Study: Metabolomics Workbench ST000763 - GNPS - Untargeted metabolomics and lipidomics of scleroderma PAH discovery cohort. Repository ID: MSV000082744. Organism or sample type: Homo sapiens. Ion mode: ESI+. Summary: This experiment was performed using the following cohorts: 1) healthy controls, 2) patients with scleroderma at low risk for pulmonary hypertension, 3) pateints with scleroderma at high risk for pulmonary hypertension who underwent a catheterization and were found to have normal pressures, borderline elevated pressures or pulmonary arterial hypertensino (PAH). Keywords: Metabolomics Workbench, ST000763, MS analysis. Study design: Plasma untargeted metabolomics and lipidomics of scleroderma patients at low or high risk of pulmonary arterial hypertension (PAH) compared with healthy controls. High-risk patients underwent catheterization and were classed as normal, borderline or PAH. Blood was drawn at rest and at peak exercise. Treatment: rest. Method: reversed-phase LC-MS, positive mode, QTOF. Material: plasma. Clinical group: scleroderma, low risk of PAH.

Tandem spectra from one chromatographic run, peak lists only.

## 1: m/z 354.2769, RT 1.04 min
88.076: 5
88.113: 100
98.985: 8
155.046: 4
211.109: 5
267.171: 13
354.274: 41

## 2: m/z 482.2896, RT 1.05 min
100.112: 34
283.175: 9
387.324: 9
401.334: 9
411.322: 16
419.357: 12
429.337: 32
447.347: 32
465.357: 51
482.289: 100

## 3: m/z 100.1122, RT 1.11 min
53.042: 4
55.058: 100
83.088: 67
100.114: 53

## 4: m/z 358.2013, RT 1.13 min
100.114: 6
119.081: 5
167.081: 6
173.131: 16
205.084: 6
256.966: 71
313.158: 12
323.302: 5
341.096: 100
341.174: 12

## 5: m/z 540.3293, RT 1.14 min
100.113: 13
119.086: 3
274.274: 66
441.222: 11
477.395: 2
481.233: 7
487.378: 2
505.394: 4
523.409: 3
540.328: 100

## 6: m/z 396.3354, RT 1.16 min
89.063: 7
100.113: 38
130.156: 5
133.085: 9
177.118: 6
239.148: 44
297.180: 5
361.277: 4
379.307: 100
396.330: 84

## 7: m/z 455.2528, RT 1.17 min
59.063: 53
100.114: 2
119.085: 3
133.066: 1
187.094: 1
395.349: 2
397.196: 2
401.343: 5
438.344: 1
455.253: 100

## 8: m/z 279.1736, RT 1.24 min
98.976: 62
149.023: 100
158.996: 36
159.032: 36
173.050: 6
201.046: 38
205.086: 10
219.016: 7
219.055: 18
219.093: 10

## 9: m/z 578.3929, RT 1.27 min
184.073: 14
502.327: 5
520.338: 100
578.389: 15

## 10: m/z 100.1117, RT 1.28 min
53.043: 4
55.058: 100
83.088: 68
100.114: 52

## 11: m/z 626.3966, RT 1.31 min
113.096: 12
184.076: 9
527.300: 8
550.314: 7
564.300: 8
566.314: 4
568.340: 100
591.471: 9
609.466: 7
626.399: 73

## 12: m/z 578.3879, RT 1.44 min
104.108: 3
184.072: 10
451.164: 5
479.194: 5
502.329: 7
518.321: 5
518.354: 8
520.339: 100
561.274: 8
578.392: 28

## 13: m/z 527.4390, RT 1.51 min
59.063: 24
100.110: 1
104.109: 2
184.072: 1
426.166: 1
455.176: 2
484.264: 1
510.330: 2
510.419: 1
527.439: 100

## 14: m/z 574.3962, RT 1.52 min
100.112: 16
119.084: 7
184.072: 63
423.223: 9
500.243: 9
534.294: 5
556.322: 7
557.295: 29
557.434: 10
574.389: 100

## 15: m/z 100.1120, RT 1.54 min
53.042: 4
55.058: 100
83.088: 75
100.114: 60

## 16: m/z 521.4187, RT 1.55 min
104.109: 11
184.073: 38
185.075: 9
391.356: 7
462.255: 17
465.174: 7
503.336: 15
503.408: 30
504.250: 19
521.419: 100

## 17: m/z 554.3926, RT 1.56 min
104.108: 3
184.073: 14
478.327: 8
496.338: 100
554.390: 12

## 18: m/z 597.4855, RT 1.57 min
59.064: 16
104.109: 16
184.072: 24
478.335: 10
496.338: 74
497.345: 68
498.345: 100
535.285: 20
537.287: 5
579.493: 7

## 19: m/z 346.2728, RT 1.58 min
98.985: 37
100.109: 8
174.991: 19
176.986: 15
251.006: 9
252.993: 25
311.229: 8
329.005: 65
329.215: 13
346.275: 100

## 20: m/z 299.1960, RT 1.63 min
95.089: 4
96.952: 7
100.115: 4
130.939: 26
153.013: 2
187.000: 29
240.233: 3
243.063: 20
281.175: 5
299.195: 100

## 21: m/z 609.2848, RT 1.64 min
104.107: 10
434.163: 4
478.317: 4
493.223: 8
493.242: 13
522.355: 9
549.262: 23
574.453: 4
592.471: 11
609.280: 100

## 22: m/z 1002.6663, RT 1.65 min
104.109: 10
459.247: 7
496.340: 52
497.358: 7
510.334: 5
510.356: 6
518.318: 67
519.321: 11
534.298: 14
991.666: 100

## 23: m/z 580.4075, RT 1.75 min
104.107: 2
184.073: 11
504.344: 6
522.355: 100
580.406: 18

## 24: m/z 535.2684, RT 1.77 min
59.062: 15
119.085: 9
120.093: 5
221.151: 5
255.149: 6
414.948: 7
475.301: 8
504.362: 9
518.261: 36
535.272: 100

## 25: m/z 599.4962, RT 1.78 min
59.063: 6
319.193: 100
500.311: 2
599.492: 37

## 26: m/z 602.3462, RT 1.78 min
119.083: 5
319.196: 6
421.204: 7
423.225: 6
485.271: 8
544.330: 34
549.460: 4
557.296: 6
585.410: 3
602.354: 100

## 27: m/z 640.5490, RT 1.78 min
83.087: 1
100.113: 18
281.247: 3
317.269: 2
523.437: 2
577.478: 6
580.392: 3
587.431: 1
638.492: 1
640.550: 100

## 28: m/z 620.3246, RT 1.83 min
100.112: 4
104.106: 2
184.074: 7
259.012: 4
465.177: 17
504.274: 4
521.238: 5
521.425: 3
560.295: 8
620.321: 100

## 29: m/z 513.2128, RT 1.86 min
184.072: 4
186.076: 4
393.172: 4
457.151: 100
478.392: 3
496.403: 5
513.214: 46

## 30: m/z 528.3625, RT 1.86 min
104.109: 3
133.086: 4
327.203: 4
328.204: 9
329.209: 13
425.260: 3
469.293: 24
487.199: 22
511.408: 7
528.360: 100

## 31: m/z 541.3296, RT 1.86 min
219.175: 97
281.246: 18
393.154: 19
483.355: 44
488.424: 24
505.422: 22
506.430: 44
511.773: 18
523.434: 89
541.327: 100

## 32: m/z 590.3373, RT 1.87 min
100.113: 5
183.040: 6
229.001: 23
379.102: 5
417.154: 2
435.169: 100
491.233: 22
532.343: 3
555.442: 2
590.333: 80

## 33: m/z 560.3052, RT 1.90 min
104.109: 5
281.246: 5
283.253: 7
477.204: 7
501.228: 14
501.249: 11
525.452: 4
543.398: 5
543.455: 4
560.310: 100

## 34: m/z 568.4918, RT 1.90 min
104.107: 2
184.073: 11
492.344: 6
510.354: 100
568.493: 2

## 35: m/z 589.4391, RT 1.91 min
59.064: 11
309.201: 2
309.236: 3
339.253: 4
343.164: 2
529.331: 2
531.271: 2
553.430: 2
571.427: 8
589.442: 100

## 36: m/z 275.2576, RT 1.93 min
107.069: 17
113.951: 99
131.961: 43
154.978: 100
154.985: 13
174.013: 33
216.137: 12
256.962: 98
258.140: 20
275.256: 62

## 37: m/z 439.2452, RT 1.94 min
240.153: 3
263.127: 3
319.193: 100
320.196: 2
379.217: 18
422.362: 3
439.251: 25

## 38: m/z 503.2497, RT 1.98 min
83.051: 4
133.063: 6
175.015: 4
257.060: 4
283.103: 4
313.121: 48
435.168: 7
444.262: 4
447.192: 49
503.255: 100

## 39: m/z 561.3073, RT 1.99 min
59.063: 11
281.243: 1
473.263: 2
532.330: 1
561.309: 100

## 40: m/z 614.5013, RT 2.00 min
89.062: 11
133.086: 25
177.112: 16
371.225: 7
415.253: 100
451.220: 10
473.267: 14
532.335: 38
579.489: 15
597.458: 58

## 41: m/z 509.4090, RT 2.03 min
104.108: 22
223.051: 44
379.097: 26
380.099: 37
389.197: 21
397.061: 28
435.161: 17
436.162: 38
453.122: 100
492.224: 80

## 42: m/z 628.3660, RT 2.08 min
97.078: 58
98.098: 16
119.086: 28
277.220: 15
295.225: 100
531.269: 69
531.295: 21
593.471: 39
611.447: 15
611.490: 50

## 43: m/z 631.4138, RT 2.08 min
100.113: 27
101.113: 11
119.086: 29
120.089: 10
133.065: 8
263.129: 12
397.201: 8
398.205: 16
531.274: 25
532.277: 100

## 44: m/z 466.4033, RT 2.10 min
133.086: 3
239.148: 13
279.233: 2
395.325: 2
403.360: 7
413.343: 7
421.346: 4
431.349: 10
449.362: 12
466.406: 100

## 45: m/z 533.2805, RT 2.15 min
119.086: 25
120.090: 10
121.092: 2
133.064: 5
237.163: 3
399.207: 4
413.185: 3
473.298: 3
474.266: 10
533.278: 100

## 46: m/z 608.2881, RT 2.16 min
100.114: 26
279.236: 5
509.187: 6
509.432: 4
548.372: 3
555.421: 3
555.444: 4
573.455: 14
591.460: 12
608.290: 100

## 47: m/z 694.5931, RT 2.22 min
100.113: 12
559.470: 1
573.415: 5
574.418: 25
577.478: 3
579.535: 13
595.494: 2
633.430: 2
634.437: 20
694.596: 100

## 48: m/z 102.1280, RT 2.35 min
57.074: 2
58.068: 6
60.048: 97
60.084: 15
72.083: 2
74.098: 6
85.096: 3
102.129: 100

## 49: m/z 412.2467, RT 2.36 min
55.058: 4
83.087: 9
100.114: 100
134.068: 5
325.287: 4
327.229: 9
376.313: 5
377.329: 6
395.339: 3
412.245: 100

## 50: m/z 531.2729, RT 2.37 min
119.086: 39
133.064: 8
235.148: 3
263.128: 5
307.116: 3
397.202: 10
411.177: 7
471.305: 3
472.310: 14
531.272: 100

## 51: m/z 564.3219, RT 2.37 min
100.113: 3
220.124: 6
223.146: 5
235.147: 34
237.162: 6
331.144: 41
465.219: 10
505.258: 6
529.426: 4
564.322: 100

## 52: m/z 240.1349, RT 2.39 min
85.041: 34
127.088: 71
149.020: 10
156.076: 5
197.152: 4
198.098: 11
198.121: 8
198.161: 5
223.125: 8
240.135: 100

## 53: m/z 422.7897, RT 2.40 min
112.991: 8
162.945: 9
184.074: 22
192.955: 10
240.098: 12
296.056: 9
321.210: 81
322.214: 13
323.228: 35
422.789: 100

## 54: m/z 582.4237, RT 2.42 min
104.108: 2
184.073: 11
506.359: 8
524.370: 100
582.423: 14

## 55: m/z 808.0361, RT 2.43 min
104.107: 3
487.278: 25
524.382: 3
546.351: 100
547.358: 3
808.027: 32

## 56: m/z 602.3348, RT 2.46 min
100.113: 10
262.049: 1
321.021: 1
321.281: 1
322.266: 1
377.095: 4
433.155: 24
504.308: 1
541.223: 1
602.335: 100

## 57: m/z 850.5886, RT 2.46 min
214.155: 2
452.404: 3
465.219: 2
465.237: 10
487.279: 4
487.300: 2
546.354: 43
568.337: 8
790.465: 4
850.584: 100

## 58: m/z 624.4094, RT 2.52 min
59.063: 16
100.115: 9
506.296: 7
525.358: 10
525.382: 10
562.317: 12
564.184: 9
564.234: 7
564.319: 4
624.405: 100

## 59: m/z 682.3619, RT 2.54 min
337.024: 1
393.085: 1
525.178: 2
581.240: 11
637.303: 23
680.188: 1
682.361: 100

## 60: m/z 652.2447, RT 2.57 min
100.110: 8
184.070: 5
322.213: 6
419.273: 9
553.353: 16
579.210: 5
591.464: 3
592.479: 5
635.286: 100
635.517: 4

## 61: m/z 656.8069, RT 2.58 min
525.178: 7
527.185: 8
581.239: 25
582.247: 10
583.245: 37
637.302: 74
639.308: 100
640.312: 9
654.329: 9
656.806: 24

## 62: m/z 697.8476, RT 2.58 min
100.114: 6
525.180: 6
581.242: 23
582.248: 5
637.302: 80
638.308: 23
659.283: 100
660.289: 4
697.842: 17

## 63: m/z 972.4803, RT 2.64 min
581.241: 13
637.304: 100
638.306: 2
654.330: 30
972.478: 26

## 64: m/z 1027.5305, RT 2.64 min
100.112: 2
581.239: 2
637.304: 11
659.287: 14
682.360: 100
683.372: 3
736.409: 85
967.548: 2
1027.519: 92

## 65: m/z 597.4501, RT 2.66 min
281.245: 4
317.265: 3
319.203: 3
404.364: 5
544.470: 6
561.488: 10
562.494: 10
579.494: 12
580.496: 4
597.444: 100

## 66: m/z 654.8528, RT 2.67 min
337.021: 4
393.087: 3
469.116: 3
525.178: 13
526.184: 3
581.242: 45
582.244: 18
637.305: 100
638.308: 64

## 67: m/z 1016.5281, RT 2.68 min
379.222: 13
380.275: 18
380.313: 10
659.279: 52
660.289: 56
735.265: 14
736.409: 100
737.413: 50
986.482: 10
1016.527: 50

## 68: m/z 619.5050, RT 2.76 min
88.077: 21
88.114: 47
89.117: 8
119.086: 16
120.089: 6
263.127: 5
339.251: 65
398.203: 8
531.272: 14
532.276: 100

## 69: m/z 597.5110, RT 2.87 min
59.063: 54
281.245: 57
299.255: 19
317.265: 35
455.138: 21
561.487: 35
562.487: 100
579.498: 80
580.504: 33
597.514: 78

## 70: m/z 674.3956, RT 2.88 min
100.112: 26
433.153: 21
532.257: 15
575.275: 4
575.414: 3
575.466: 7
614.183: 4
614.213: 4
614.427: 5
674.396: 100

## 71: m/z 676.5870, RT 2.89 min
100.113: 15
101.113: 1
184.072: 1
279.222: 2
559.467: 2
577.476: 3
616.174: 7
616.420: 2
616.442: 2
676.583: 100

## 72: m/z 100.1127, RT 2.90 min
53.042: 4
55.058: 100
83.088: 70
100.114: 55

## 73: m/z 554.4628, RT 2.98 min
223.063: 15
266.998: 11
281.052: 15
355.069: 40
371.099: 63
419.180: 8
420.185: 17
537.435: 33
552.474: 9
554.460: 100

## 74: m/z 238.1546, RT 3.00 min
84.080: 8
88.116: 9
112.052: 8
137.052: 7
137.072: 8
155.115: 8
196.101: 14
196.140: 31
221.152: 26
238.157: 100

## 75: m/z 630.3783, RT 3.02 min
83.087: 2
100.113: 23
119.086: 14
133.065: 3
263.127: 5
307.116: 2
397.199: 9
411.180: 4
531.273: 66
630.377: 100

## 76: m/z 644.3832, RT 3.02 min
100.112: 4
133.086: 4
183.039: 6
229.002: 11
379.103: 12
435.167: 87
459.284: 8
545.282: 54
627.476: 7
644.386: 100

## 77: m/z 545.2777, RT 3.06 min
183.038: 19
229.004: 62
323.217: 16
379.106: 32
425.225: 50
435.165: 100
465.243: 24
483.184: 15
485.201: 98
527.395: 20

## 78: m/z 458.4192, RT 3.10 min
100.113: 15
205.998: 6
281.250: 9
324.189: 18
327.291: 15
338.200: 100
398.234: 11
398.267: 18
440.234: 14
441.396: 13

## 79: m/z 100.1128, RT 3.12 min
53.043: 4
55.058: 100
83.088: 71
100.114: 51

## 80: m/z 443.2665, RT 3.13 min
309.209: 30
323.225: 100
383.247: 19
383.282: 5
443.264: 41

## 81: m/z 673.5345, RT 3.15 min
329.242: 100
367.280: 18
389.265: 5
613.500: 7
673.534: 61

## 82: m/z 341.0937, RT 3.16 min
91.057: 4
100.114: 8
152.062: 4
166.076: 5
168.053: 4
173.009: 4
182.069: 4
263.043: 4
323.226: 79
341.095: 100

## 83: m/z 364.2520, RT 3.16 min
57.074: 3
254.254: 7
255.259: 14
273.272: 5
323.225: 46
327.289: 8
328.299: 4
329.296: 100
346.306: 5
347.305: 62

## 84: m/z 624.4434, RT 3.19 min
100.121: 4
165.092: 34
280.110: 4
406.172: 4
431.389: 70
476.285: 4
561.481: 9
564.230: 10
607.407: 5
624.439: 100

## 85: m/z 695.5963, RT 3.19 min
350.310: 2
351.309: 100
580.541: 8
635.451: 6
695.599: 39

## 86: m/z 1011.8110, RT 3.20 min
309.209: 5
653.505: 3
667.515: 89
727.538: 11
1011.809: 100

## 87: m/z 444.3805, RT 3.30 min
59.063: 32
100.113: 5
323.220: 7
324.227: 8
381.379: 5
384.257: 4
399.249: 5
409.361: 3
427.314: 5
444.377: 100

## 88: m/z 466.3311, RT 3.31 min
100.110: 20
367.200: 23
367.335: 13
379.230: 5
383.187: 18
406.238: 26
421.265: 11
431.099: 14
449.112: 20
466.334: 100

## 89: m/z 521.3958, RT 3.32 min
83.085: 6
83.090: 2
100.113: 100
101.113: 32
434.251: 5

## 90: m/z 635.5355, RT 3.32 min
59.062: 17
100.113: 7
184.078: 2
355.221: 13
536.350: 1
562.399: 2
573.441: 4
575.388: 3
599.401: 4
635.532: 100

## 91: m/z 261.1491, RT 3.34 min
98.977: 100
99.979: 27
140.002: 31
141.005: 19
158.992: 10
159.001: 16
159.032: 26
160.001: 12
160.034: 12
201.064: 23

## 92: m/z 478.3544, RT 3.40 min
70.067: 2
88.076: 29
88.113: 100
149.022: 2
391.281: 3
460.170: 2
478.356: 82

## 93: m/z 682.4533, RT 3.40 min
59.066: 9
119.086: 14
237.165: 9
307.122: 11
397.204: 11
531.267: 30
622.421: 10
637.339: 100
665.336: 59
682.448: 86

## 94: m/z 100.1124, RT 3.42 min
53.042: 4
55.058: 100
83.087: 68
100.114: 54

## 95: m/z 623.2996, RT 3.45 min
59.062: 11
100.114: 3
448.351: 1
563.208: 3
563.230: 4
605.443: 2
623.298: 100

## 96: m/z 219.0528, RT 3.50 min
54.988: 7
98.976: 100
119.088: 3
158.998: 12
159.033: 38
203.147: 6

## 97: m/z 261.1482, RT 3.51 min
98.975: 100
99.979: 40
140.004: 44
141.005: 24
158.997: 22
159.031: 33
159.999: 23
160.036: 29
201.061: 37
220.059: 16

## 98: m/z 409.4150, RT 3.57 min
83.087: 8
100.113: 100
149.023: 62
150.026: 31
167.034: 8
168.034: 4
279.157: 4
280.165: 6
392.287: 59
409.416: 49

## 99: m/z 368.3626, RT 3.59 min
59.063: 100
88.115: 7
100.111: 18
102.092: 12
267.122: 6
267.138: 12
268.127: 6
308.053: 9
351.250: 9
368.360: 80

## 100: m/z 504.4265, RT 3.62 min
59.064: 5
88.074: 5
100.113: 4
165.090: 6
421.216: 6
421.256: 5
428.365: 100
446.374: 51
487.282: 5
504.429: 53
